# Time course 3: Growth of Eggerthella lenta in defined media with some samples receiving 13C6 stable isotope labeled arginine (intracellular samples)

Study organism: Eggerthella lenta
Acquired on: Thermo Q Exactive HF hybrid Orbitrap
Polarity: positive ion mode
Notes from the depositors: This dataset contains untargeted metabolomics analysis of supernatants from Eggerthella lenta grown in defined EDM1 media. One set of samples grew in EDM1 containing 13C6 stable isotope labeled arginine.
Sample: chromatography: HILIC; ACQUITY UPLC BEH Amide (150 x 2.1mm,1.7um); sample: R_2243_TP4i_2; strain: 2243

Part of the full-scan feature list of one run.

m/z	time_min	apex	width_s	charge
183.9844	5.15	5.2e4	4	-
624.8888	5.15	4.5e4	5	-
200.0746	5.16	5.0e4	27	-
150.1127	5.16	4.7e4	7	-
122.9642	5.18	5.3e4	23	-
434.8222	5.18	4.5e4	18	-
198.1961	5.19	7.7e4	20	-
213.9738	5.19	4.8e4	10	-
196.1804	5.20	2.2e5	16	-
99.0138	5.20	1.5e5	3	-
86.0732	5.20	1.0e5	4	-
68.0497	5.20	9.4e4	4	-
196.1179	5.20	6.4e4	12	-
231.1303	5.20	6.1e4	6	-
182.9692	5.20	5.1e4	6	-
196.1893	5.20	4.7e4	7	-
72.9373	5.21	5.4e5	26	-
318.8869	5.21	1.0e5	115	-
214.9779	5.21	8.2e4	3	-
276.8972	5.21	4.9e4	14	-
115.9643	5.21	4.6e4	25	-
96.9611	5.22	1.0e5	17	-
213.2073	5.22	7.7e4	3	-
224.9887	5.22	5.6e4	2	-
99.0918	5.23	2.4e5	4	-
213.1970	5.23	8.9e4	4	-
256.1002	5.23	5.0e4	2	-
124.0759	5.23	4.6e4	8	-
102.0915	5.24	5.4e5	4	1
131.1181	5.24	3.7e5	66	-
109.0225	5.24	7.1e4	36	-
276.1270	5.24	5.2e4	10	-
87.0442	5.24	3.9e4	56	-
214.1158	5.25	1.6e5	3	-
99.0138	5.25	1.4e5	4	-
112.0758	5.25	5.1e4	36	-
178.0354	5.25	5.1e4	25	-
223.0545	5.25	5.0e4	21	-
106.0500	5.25	4.6e4	15	-
214.1365	5.26	4.7e4	11	-
